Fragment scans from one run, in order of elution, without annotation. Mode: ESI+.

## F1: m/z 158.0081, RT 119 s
strong (>30%): 142.9905 133.9860
medium (5-30%): 104.0032 97.0132 134.9870 124.9817 78.9932 79.0037 134.9472 106.9983 115.9750 90.9553
weak (<5%): 125.0063 152.9572 151.9959 84.9688 144.9887 143.9893

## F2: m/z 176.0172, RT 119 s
strong (>30%): 84.9662 156.9650 134.9487
medium (5-30%): 125.0092 158.9734 97.0027 97.0148 88.9575 98.9815 159.0729 172.9707 102.9738 152.9578 139.9581 120.9851 99.0117 86.0240 88.9890

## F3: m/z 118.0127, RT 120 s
strong (>30%): 104.0023 113.0081
medium (5-30%): 94.9988 96.9990 85.9895 81.9865 87.9891 93.9646 90.9542 78.9902 91.0570
weak (<5%): 104.8767

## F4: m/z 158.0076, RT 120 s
strong (>30%): 142.9904 133.9852
medium (5-30%): 97.0142 124.9808 152.9580 104.0036 115.9692 106.9996 134.9852 79.0028 143.9934 125.0079 106.9696 96.9960 135.9471
weak (<5%): 138.9591 108.9669 78.9265

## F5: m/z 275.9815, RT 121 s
strong (>30%): 234.9553 252.9648 216.9449
medium (5-30%): 198.9413 236.9570 235.9570 234.9237 84.9677 176.9414 170.9701 174.9886 232.8870 143.9865 134.9476 248.9454 188.9832 214.9850 217.0547

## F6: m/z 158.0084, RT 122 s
strong (>30%): 142.9892 133.9842
medium (5-30%): 115.9749 104.0024 125.0065 97.0132 152.9568 106.9984 143.9907 97.0011 116.9839 85.9929
weak (<5%): 115.0132 124.9808 113.9701 130.0710 142.9476 90.9563

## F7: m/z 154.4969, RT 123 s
strong (>30%): 142.9911 133.9831
medium (5-30%): 106.9740 89.9475 97.0023 110.0798 113.0096 111.9700 104.0036 105.0053 134.9484 152.9541
weak (<5%): 97.9654 135.9453 151.9976 140.9915 127.9740 128.9906

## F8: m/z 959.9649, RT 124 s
strong (>30%): 959.9663
medium (5-30%): 247.9393 922.0121 415.9442 321.9344 677.9732 176.0017 624.6901 789.9905 280.9936 667.2041 554.1846 673.6344 99.0608 957.9876 236.9567 719.0950 450.9913

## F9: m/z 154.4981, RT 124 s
strong (>30%): 142.9885 133.9854
medium (5-30%): 90.9524 97.0042 94.9984 134.9516 113.0073 152.9594 128.9656 116.0260 143.9910 82.0343 135.0002 86.0045 104.0019 120.0008 134.0259 95.0178

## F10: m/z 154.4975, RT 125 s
strong (>30%): 142.9908 104.0018
medium (5-30%): 133.9858 94.9984 106.9693 97.0137 152.9504 124.9832 118.9398 96.9989 119.0002 138.0650 136.9326
weak (<5%): 78.9753 125.9694 107.0545 79.0018 99.0197

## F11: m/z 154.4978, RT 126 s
strong (>30%): 142.9893 133.9861 104.0020
medium (5-30%): 134.9472 106.9677 152.0039 143.1819 120.9272 104.9971 97.0152 115.9739 119.0214 116.9855 131.0062 137.0027 74.9446 143.9922 99.0101

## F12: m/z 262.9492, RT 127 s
strong (>30%): 234.9552 252.9709
medium (5-30%): 198.9310 227.8852 98.9864 218.9584 142.9874 165.0085 134.9403 193.0052 84.9657 187.9246 244.9343 169.9392 134.9803 84.0515 84.0858 152.9592

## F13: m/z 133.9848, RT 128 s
strong (>30%): 133.9851 104.0025
medium (5-30%): 124.9807 94.9982 97.0128 79.0026 84.9676 95.9985 90.9553 115.0111
weak (<5%): 105.0066 93.0204 85.9903 110.9825 106.9961 87.1026 113.0063 119.9551

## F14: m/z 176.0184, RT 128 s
strong (>30%): 84.9670
medium (5-30%): 156.9796 97.0137 170.9706 158.9745 149.0140 167.0267 106.9996 102.9749 138.9649 95.0578 116.9419 88.9979 78.9907 99.0198 165.0751 128.9612
weak (<5%): 173.9713

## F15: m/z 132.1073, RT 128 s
strong (>30%): 84.9665 86.1037
medium (5-30%): 103.9985 102.9768 94.9994 93.0278 110.9827 99.0104 116.9355 104.0244 113.0051 95.9948 104.9557
weak (<5%): 105.9995 115.9736 116.9828 120.9801 85.0536

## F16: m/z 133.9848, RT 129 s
strong (>30%): 133.9841 104.0023 124.9776
medium (5-30%): 115.9766 115.0134 125.9799 79.0062 97.0015 128.9947 85.9930 113.0075 87.1044 93.0240 105.0110 88.0016 76.9873
weak (<5%): 123.0158 114.0059

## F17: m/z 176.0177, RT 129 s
strong (>30%): 84.9671 152.9592
medium (5-30%): 102.9778 156.9688 138.9958 97.0137 138.9574 138.9741 170.9701 158.9734 86.0106 123.0195 135.0015 120.9883 140.9643 88.9587 87.0549 131.9785

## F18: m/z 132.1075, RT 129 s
strong (>30%): 84.9670 102.9773
medium (5-30%): 86.1066 94.9980 120.9905 96.9459 124.9795 105.0023 87.9980 85.9928 110.9874 77.0455 106.9700
weak (<5%): 112.9716 104.0008 106.0056

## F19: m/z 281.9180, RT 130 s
strong (>30%): 263.9074 245.9055
medium (5-30%): 281.9202 203.9477 84.9669 265.9031 246.9036 81.0759 274.9030 248.9451 252.9664 227.8952 195.0040 159.9997 197.9111 257.9371 260.9186 84.0907

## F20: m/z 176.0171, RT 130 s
strong (>30%): 84.9671 156.9676
medium (5-30%): 102.9775 138.9576 97.0151 115.0608 149.0187 131.0070 88.9891 125.0047 143.9750 106.0004 98.9852 103.9813 139.0009 159.9499 173.0039 173.9664

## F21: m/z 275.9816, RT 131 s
strong (>30%): 234.9540 252.9675
medium (5-30%): 204.9495 216.9432 180.9526 230.9332 269.9186 158.9351 200.9538 235.9582 84.9679 194.9176 170.9688 236.9545 149.0271 253.9625 198.9325 200.9200

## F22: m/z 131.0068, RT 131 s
strong (>30%): 84.9676 102.9758
medium (5-30%): 86.1025 104.0024 84.0912 104.9135 125.0154 97.0140 105.9896 116.9902 79.0044 116.9416 113.9694 108.9654 88.9587 125.9915
weak (<5%): 85.9711

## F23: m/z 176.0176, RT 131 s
strong (>30%): 84.9673 156.9685 97.0144 102.9766
medium (5-30%): 131.0037 125.0095 116.9364 140.9654 120.9433 158.9789 85.1148 154.9952 138.9665 122.9528 152.8918 120.0265 160.0189 159.0324

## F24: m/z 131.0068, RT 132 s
strong (>30%): 84.9669 104.0036
medium (5-30%): 102.9761 86.1040 94.9993 104.9983 78.9875 120.9856 114.0103 97.0036 106.9716 80.9984
weak (<5%): 85.9609 88.9142 105.9979 84.0841

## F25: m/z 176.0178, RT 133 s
strong (>30%): 84.9661 156.9695
medium (5-30%): 170.9704 79.0040 86.0155 137.0017 88.9578 138.9455 152.9576 97.0187 130.0511 138.9956 87.9657 98.9822 99.0207 102.9731 100.9996 108.9505

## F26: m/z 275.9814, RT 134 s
strong (>30%): 234.9548
medium (5-30%): 252.9606 84.9671 203.9371 253.9647 216.9476
weak (<5%): 236.9405 198.9357 230.9357 183.9210 234.8636 158.9274 74.9607 168.9384 140.9272 213.9231 102.9619 215.0002

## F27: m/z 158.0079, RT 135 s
strong (>30%): 142.9905 133.9846 79.0050 104.0022
medium (5-30%): 97.0137 125.0078 106.9987 134.9457 81.0182 151.9971 90.9538 115.0238 114.1014 135.9812
weak (<5%): 143.9897 134.1732 113.0259 106.9698

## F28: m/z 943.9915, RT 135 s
strong (>30%): 943.9933
medium (5-30%): 658.6990 163.0635 396.8374 561.7609 773.2929 616.9296 708.6463 377.1918 434.8166 447.1539 651.1887 678.2923 759.6678 911.7240 529.3061 242.1393 619.2410

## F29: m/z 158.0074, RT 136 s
strong (>30%): 125.0074 97.0134 133.9832 142.9855 79.0049 106.9971 124.9780
medium (5-30%): 116.9797 95.0019 74.9518 136.0000 128.9514 104.0011 142.0670 152.9995 91.0629 152.9560 112.1196

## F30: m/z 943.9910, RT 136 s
strong (>30%): 944.0009
medium (5-30%): 84.0869 138.0599 527.5684 616.1655 110.0796 265.1382 452.8438 804.7465 274.0987 575.2170 97.0348 124.0962 335.6665 551.4122 843.2646 348.0155 636.2175

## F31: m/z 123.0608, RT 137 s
strong (>30%): 123.0599 88.0294 80.0581 97.0348
medium (5-30%): 96.0520 104.0055 78.0411 87.0006 99.0294 106.0814 95.0643
weak (<5%): 74.9705 79.0252 86.0297 105.0536 77.0256 105.0763

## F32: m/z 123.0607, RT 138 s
strong (>30%): 80.0568 123.0604
medium (5-30%): 81.0601 105.0524 96.9995 96.0440 98.9919 88.0311 84.0546 117.9635 106.0321 106.0777 99.9546 98.9579
weak (<5%): 99.0085

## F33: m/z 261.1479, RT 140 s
strong (>30%): 84.0510 86.1046 84.0878 110.0789
medium (5-30%): 120.0876 97.0159 79.0600 130.1107 198.1183 103.0614 234.9586 96.0576 111.0356 95.0682 149.0812 124.0519 130.0933 142.0559

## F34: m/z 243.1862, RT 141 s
strong (>30%): 102.0984 84.0879 123.1217 85.0354
medium (5-30%): 86.1066 81.0757 79.0599 110.0730 184.8929 95.0928 138.8502 154.9494 180.0836 119.9679 107.0566 217.0821 158.0564 82.0729

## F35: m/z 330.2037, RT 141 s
strong (>30%): 84.0879 86.1031 84.0515
medium (5-30%): 110.0765 217.1210 116.0786 120.0873 129.1064 166.0591 112.0902 227.1131 102.0619 153.1082 130.0893 85.0873 98.0656 142.0921 115.0909

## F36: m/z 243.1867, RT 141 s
strong (>30%): 85.0350 84.0880 102.0974 110.0793
medium (5-30%): 86.1050 130.0947 195.1157 81.0767 120.0865 129.1100 178.1397 123.1225 211.1562 97.0694 121.0878 173.1335 149.0205 234.9585

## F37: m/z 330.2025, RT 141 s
strong (>30%): 84.0882 86.1035 110.0771 84.0512 129.1093 120.0888 103.0613 88.0466
medium (5-30%): 102.0645 115.0904 140.0855 263.9085 248.9523 229.1565 285.0894 142.0724 122.0762 168.0895

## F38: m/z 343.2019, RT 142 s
strong (>30%): 84.0883 86.1032
medium (5-30%): 84.0525 120.0858 110.0781 83.0680 125.0761 82.0726 239.1511 91.0623 129.1064 166.0657 159.0954 175.1270 131.0788 141.1072 170.1250 81.0519

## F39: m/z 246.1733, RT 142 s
strong (>30%): 85.0357
medium (5-30%): 86.1046 187.0971 120.0869 84.0891 130.0709 246.1757 127.0627 165.0584
weak (<5%): 163.9053 129.1089 165.0823 117.0656 156.0780 211.1241 99.1001 81.0773 127.0394

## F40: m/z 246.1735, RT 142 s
strong (>30%): 85.0355
medium (5-30%): 246.1722 84.0890 187.0983 120.0882 144.1091 86.1032 91.0630
weak (<5%): 121.0890 132.0514 159.0925 94.0328 172.0849 212.0682 187.9983 98.1057 95.0665 144.9759

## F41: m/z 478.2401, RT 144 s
strong (>30%): 84.0882 129.1078 86.1037 84.0516
medium (5-30%): 110.0770 120.0879 102.0610 88.0454 226.1219 127.0911 116.0751 136.0799 85.0900 209.0949 87.0620 95.0667 91.0614 139.0919

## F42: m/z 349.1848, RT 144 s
strong (>30%): 349.1854 86.1043
medium (5-30%): 84.0879 110.0771 84.0510 120.0842 129.1067 136.0720 98.0641 88.0438 93.0555 199.1049 130.0676 213.1322 122.0778 127.0371 188.0060 325.0855

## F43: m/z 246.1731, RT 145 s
strong (>30%): 85.0363
medium (5-30%): 86.1031 246.1731 84.0882 144.1073
weak (<5%): 187.1022 120.0863 215.0724 85.0022 129.1086 179.0387 243.0236 103.0377

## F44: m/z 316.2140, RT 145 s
strong (>30%): 102.0973 84.0884 316.2138 81.0761 86.1035
medium (5-30%): 123.1232 110.0786 115.0450 120.0863 79.0622 129.1100 128.1154 93.0813 95.0930 108.0947
weak (<5%): 98.0308 143.0878 283.1723

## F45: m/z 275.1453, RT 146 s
strong (>30%): 212.1106 275.1447 86.9962 79.0618 132.0157 91.0620 234.9563 230.1232 252.9642 86.0133 97.0185 86.1032 151.0639 93.0773
medium (5-30%): 117.0767 169.0794 76.0298 84.0887

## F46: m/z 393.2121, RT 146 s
strong (>30%): 393.2121
medium (5-30%): 84.0881 86.1027 110.0780 120.0860 84.0528 136.0807 129.1083
weak (<5%): 103.0606 85.0917 130.0553 99.0503 196.0618 120.0596 98.0680 102.0987 239.0497 132.0846

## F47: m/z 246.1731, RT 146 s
strong (>30%): 85.0351 86.1030
medium (5-30%): 84.0867 110.0764 246.1701 195.9440 166.0770 174.9881 199.0444 100.0249 145.0567 147.0046 204.0500 176.0286 147.9877 126.0834 140.0421 230.1557

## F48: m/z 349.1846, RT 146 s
strong (>30%): 84.0879 349.1861 86.1021 120.0850 347.1801 110.0775 202.1131
medium (5-30%): 103.0609 81.0774 171.0947 111.1000 322.1885 93.0516 93.0733 105.0758 127.0351 138.0878 251.0815

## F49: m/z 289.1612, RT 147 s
strong (>30%): 168.1428 289.1611 226.1284 91.0610 244.1388 81.0775 86.9971 107.0929
medium (5-30%): 76.0297 110.0751 97.0176 191.0950 131.0914 84.0528 149.1014 114.0450 132.0149 202.1082

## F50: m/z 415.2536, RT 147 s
strong (>30%): 84.0879 86.1026 110.0780 129.1087
medium (5-30%): 84.0515 120.0882 88.0469 187.1125 136.0676 130.0914 145.0469 127.0911 98.0671 202.1187 127.0605 130.0694 157.1062 216.1254

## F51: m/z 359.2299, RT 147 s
strong (>30%): 86.1033 120.0874 110.0784
medium (5-30%): 84.0889 141.1084 129.1072 200.1474 121.0893 111.0858 190.0092 84.0527 296.0949 212.0967 346.1385 126.0585 128.0464 145.0489 201.1328

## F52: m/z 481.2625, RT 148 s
strong (>30%): 481.2628 84.0871 129.1071 86.1027 120.0869
medium (5-30%): 110.0767 84.0518 101.0779 130.0699 136.0808 226.1562 227.1060 129.0723 102.0567 101.1146 111.0839 169.0997 235.1051

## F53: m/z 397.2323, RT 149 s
strong (>30%): 210.1122 86.1051
medium (5-30%): 129.1089 84.0896 130.0712 120.0892 211.1172 110.0780 136.0813 262.1031 84.0519 169.1376 150.0587 153.0907 83.0662 127.0470 395.2075 169.0770

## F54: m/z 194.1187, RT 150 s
strong (>30%): 151.0970 194.1187 91.0622 135.0484 106.0704
medium (5-30%): 95.9316 108.0587 108.0877 190.9447 192.1032 134.0682 165.0334 150.0897 165.0004 181.0767 118.0699 92.9700 95.9619

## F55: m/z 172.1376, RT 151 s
strong (>30%): 95.0918 81.0772 109.1054 83.0926 155.1144 91.0608 85.0749
medium (5-30%): 122.0242 97.0150 93.0762 120.0335 79.0047 130.0121 112.1263 132.1081 105.0778 107.0924 116.9674

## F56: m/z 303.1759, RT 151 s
strong (>30%): 240.1440 303.1763 258.1529 182.1596
medium (5-30%): 86.9960 81.0775 93.0758 286.1543 95.0891 85.0180 257.1628 86.1034 105.0494 105.0759 79.0586 97.0729 80.0574 83.0933

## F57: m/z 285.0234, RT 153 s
strong (>30%): 92.0562 108.0503
medium (5-30%): 156.0152 110.0658 80.0566 130.0213 285.0237
weak (<5%): 93.0603 157.0175 120.0628

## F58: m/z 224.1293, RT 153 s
strong (>30%): 224.1288 221.9989 92.0561 185.9776
medium (5-30%): 156.0184 174.9903 74.9371 184.9664 131.9796 108.0482 203.9771 189.0093 96.0881 171.9421 180.0036 76.9377 166.9844 199.0107

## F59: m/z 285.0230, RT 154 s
strong (>30%): 92.0564 108.0502
medium (5-30%): 110.0662 156.0159 130.0221 80.0581 285.0265
weak (<5%): 109.0543 157.0188 93.0584

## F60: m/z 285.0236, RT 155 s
strong (>30%): 92.0560 108.0508
medium (5-30%): 156.0159 80.0561 110.0666 236.9989 285.0247 93.0600
weak (<5%): 109.0519 179.0154 120.0590 157.0221 195.9681 177.0128 130.0170 237.9965 155.9884 88.9951

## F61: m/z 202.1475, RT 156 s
strong (>30%): 193.9778 81.0778 177.9909 173.0042 187.0009 84.0863 176.0215 184.1336 119.0045 157.0350 95.0928 138.1373 164.0235 177.0184 187.9996 97.0184 167.0427 106.0835

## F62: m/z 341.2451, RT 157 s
strong (>30%): 154.1277
medium (5-30%): 171.1542 168.1438 79.0604 155.1356 126.1335 81.0756 125.1020 140.1000 91.0561 120.0897 94.0757 324.2437 189.9684 161.0972 144.0779 122.0991 105.0516

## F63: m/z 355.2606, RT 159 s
strong (>30%): 168.1423 154.1274 93.0775
medium (5-30%): 83.0922 171.1586 337.2514 185.1684 119.0919 355.2621 260.1184 81.0769 107.0920 216.9478 122.1079 129.0766 101.0698 249.9382 140.1164

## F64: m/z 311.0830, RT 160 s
strong (>30%): 156.0816 108.0505 92.0569 311.0852 156.0156
medium (5-30%): 154.0645 173.0645 93.0638 80.0566 110.0660 141.0578 245.1063 155.0711 157.0819 126.0687 111.0270 85.0375 124.0542

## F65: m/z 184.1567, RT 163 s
strong (>30%): 156.1431 85.0723
medium (5-30%): 93.0759 142.9903 156.1025 157.1454 112.0849 119.0938 95.0239 158.0205 75.9404 97.0697 105.0742 117.9837 154.9715
weak (<5%): 102.0982 160.9647 99.1123

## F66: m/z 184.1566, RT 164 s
strong (>30%): 156.1427 85.0715
medium (5-30%): 97.9766 158.1534 174.9823 84.0897 157.1440 102.9755 139.0746 130.0798 184.1535 113.9670 86.0733 156.0387 102.0961 127.1063 168.9348 158.1368

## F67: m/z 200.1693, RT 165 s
strong (>30%): 81.0768 95.0925
medium (5-30%): 176.9831 125.0118 79.0592 147.1269 116.9817 121.1058 93.0594 186.9989 184.1608 106.9958 82.0808 138.1332 79.0049 86.0681 83.0569 156.1434

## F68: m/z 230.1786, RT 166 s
strong (>30%): 212.1669 83.0928
medium (5-30%): 149.1365 81.0786 166.1662 167.1472 107.0925 97.0693 167.1011 91.0614 127.0354 146.0135 200.9544 207.0289 105.0741 181.0948 191.1084 211.7605

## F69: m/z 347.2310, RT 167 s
strong (>30%): 347.2313
medium (5-30%): 81.0799 227.9785 97.0713 236.9644 124.0831 285.8826 85.0703 93.0800 308.9221 84.0887 198.9395 107.0242 171.0175 266.2540 81.0396 186.9379 258.0956

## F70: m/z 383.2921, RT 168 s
strong (>30%): 196.1737 154.1300 171.1516 182.1583 168.1458 365.2799 93.0796
medium (5-30%): 81.0762 111.0845 197.1800 83.0928 97.0708 109.1069 107.0899 94.0800 170.1237 97.1060 347.2740

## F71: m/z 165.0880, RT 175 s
strong (>30%): 84.9659 95.0169 102.9762
medium (5-30%): 86.0114 126.0283 103.0613 150.9830 101.9978 133.0659 99.9968 111.1201 118.0711 79.0623 97.0009 93.0770 96.0102 123.0970 136.9400

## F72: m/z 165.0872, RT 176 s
strong (>30%): 84.9675 95.0159 86.0101
medium (5-30%): 120.9857 133.9841 77.0074 79.0608 102.0243 104.0031 151.0731 92.9915 102.9756 75.0357 96.0142 155.0092 103.0103 122.9769 142.9878

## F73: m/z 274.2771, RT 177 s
strong (>30%): 274.2749
medium (5-30%): 88.0843 256.2646 106.0928 234.9654 81.0780 235.9529 158.9362
weak (<5%): 176.0881 90.0618 270.9934 216.9473 257.2662 268.2719 155.0914 227.1426 269.9201 79.0633

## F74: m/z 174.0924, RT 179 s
strong (>30%): 95.0150
medium (5-30%): 77.0048 86.0117 168.9890 79.0041 122.0258 99.0102 116.9785 156.9653 94.0100 84.0531 152.9961 164.0280 84.9652 127.0031 134.0957 114.1010 135.0094

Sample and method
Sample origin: Mus musculus
Acquired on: impact
Preparation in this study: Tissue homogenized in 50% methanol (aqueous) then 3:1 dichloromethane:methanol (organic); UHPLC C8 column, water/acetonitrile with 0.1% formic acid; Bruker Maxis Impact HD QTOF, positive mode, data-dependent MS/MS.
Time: 8 weeks post-infection
Extract: aqueous (50% methanol)
Treatment: Leishmania major infection
Material: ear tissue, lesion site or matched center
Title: Leishmania major ear infection Apr 2017
Accession: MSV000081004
